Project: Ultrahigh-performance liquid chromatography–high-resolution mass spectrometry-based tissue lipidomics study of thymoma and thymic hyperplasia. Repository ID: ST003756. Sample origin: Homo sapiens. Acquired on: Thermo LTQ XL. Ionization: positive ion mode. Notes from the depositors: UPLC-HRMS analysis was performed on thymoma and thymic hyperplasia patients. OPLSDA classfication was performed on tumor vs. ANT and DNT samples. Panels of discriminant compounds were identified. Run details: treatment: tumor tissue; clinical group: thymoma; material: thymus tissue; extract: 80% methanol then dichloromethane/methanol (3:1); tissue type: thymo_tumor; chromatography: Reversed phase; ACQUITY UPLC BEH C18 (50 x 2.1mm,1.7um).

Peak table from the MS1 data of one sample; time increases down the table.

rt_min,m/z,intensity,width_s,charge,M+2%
17.29,876.543,1.4e4,8,2,-
17.29,212.699,1.3e4,7,-,-
17.29,905.799,1.3e4,5,-,-
17.29,877.082,1.1e4,5,-,-
17.30,528.306,1.1e5,5,1,-
17.30,876.756,1.0e5,7,1,29
17.30,902.859,7.5e4,8,1,42
17.30,858.789,5.3e4,5,1,30
17.30,903.861,4.6e4,8,1,-
17.30,957.863,4.6e4,12,1,-
17.30,903.771,4.0e4,8,1,-
17.30,283.741,4.0e4,8,-,-
17.30,850.825,3.8e4,7,-,-
17.30,923.742,3.6e4,9,-,-
17.30,883.759,2.8e4,9,-,-
17.30,832.774,2.1e4,7,-,-
17.30,960.892,2.0e4,7,1,-
17.30,981.865,1.8e4,8,-,-
17.30,877.013,1.3e4,6,-,-
17.32,750.541,1.1e5,7,1,17
17.32,897.728,4.8e4,10,1,22
17.32,855.740,4.7e4,8,-,-
17.32,1128.924,3.1e4,6,1,-
17.32,884.802,1.9e4,9,1,-
17.33,852.819,1.7e4,6,-,-
17.33,198.699,1.6e4,7,-,-
17.35,833.777,1.3e4,4,-,-
17.36,980.861,2.0e4,8,-,-
17.38,954.845,1.2e5,9,1,-
17.38,700.525,2.3e4,8,1,-
17.38,196.813,2.0e4,7,-,-
17.38,982.876,1.9e4,7,1,-
17.39,916.830,1.1e5,8,1,-
17.39,478.291,8.3e4,6,1,-
17.39,944.860,2.4e4,9,1,-
17.39,726.542,1.4e4,8,1,-
17.39,834.788,1.3e4,10,1,-
17.39,895.769,1.1e4,6,-,-
17.46,116.143,6.5e4,22,-,-
17.46,504.306,2.7e4,8,1,-
17.49,526.291,5.5e4,6,1,-
17.49,776.556,1.7e4,8,1,-
17.51,103.429,6.0e4,7,-,-
17.51,103.541,3.1e4,7,-,-
17.51,935.799,1.2e4,7,1,-
17.52,925.758,2.6e4,8,1,22
17.54,100.762,1.0e5,7,-,-
17.54,909.785,7.5e4,9,1,19
17.54,103.653,7.2e4,8,-,-
17.54,103.764,4.0e4,7,-,-
17.54,496.338,1.3e4,9,1,-
17.56,883.770,4.8e4,7,1,-
17.56,1104.926,2.6e4,8,1,25
17.56,100.873,2.5e4,6,-,-
17.56,196.809,1.7e4,15,-,-
17.56,778.572,1.5e4,8,1,-
17.56,899.744,1.5e4,8,1,-
17.56,906.813,1.3e4,5,-,-
17.56,1130.942,1.1e4,8,1,31
17.56,273.493,1.1e4,12,-,-
17.57,860.805,2.2e4,7,1,-
17.57,196.812,1.6e4,11,-,-
17.57,886.819,1.2e4,8,1,-
17.62,454.291,1.1e4,7,-,-
17.63,480.307,4.7e4,7,1,-
17.63,702.541,3.6e4,7,1,-
17.65,866.815,3.3e4,10,-,-
17.65,728.556,1.7e4,8,1,-
17.65,862.820,1.5e4,7,1,29
17.67,892.831,7.3e4,8,1,-
17.67,918.845,5.0e4,9,1,-
17.67,478.291,2.9e4,7,1,-
17.67,946.876,1.3e4,12,1,-
17.67,888.835,1.1e4,11,1,-
17.68,920.861,2.6e4,8,1,21
17.70,867.818,1.5e4,12,-,-
17.73,780.587,1.3e4,8,1,-
17.75,530.322,2.6e4,8,1,-
17.77,959.880,2.1e4,9,-,-
17.78,960.893,4.4e4,7,1,16
17.80,100.762,4.4e4,7,-,-
17.80,100.874,2.5e4,5,-,-
17.82,911.800,1.7e4,7,1,-
17.84,174.160,1.1e5,7,-,-
17.85,530.527,1.5e4,9,-,-
17.87,504.512,2.8e4,6,1,-
17.94,116.143,7.4e4,9,-,-
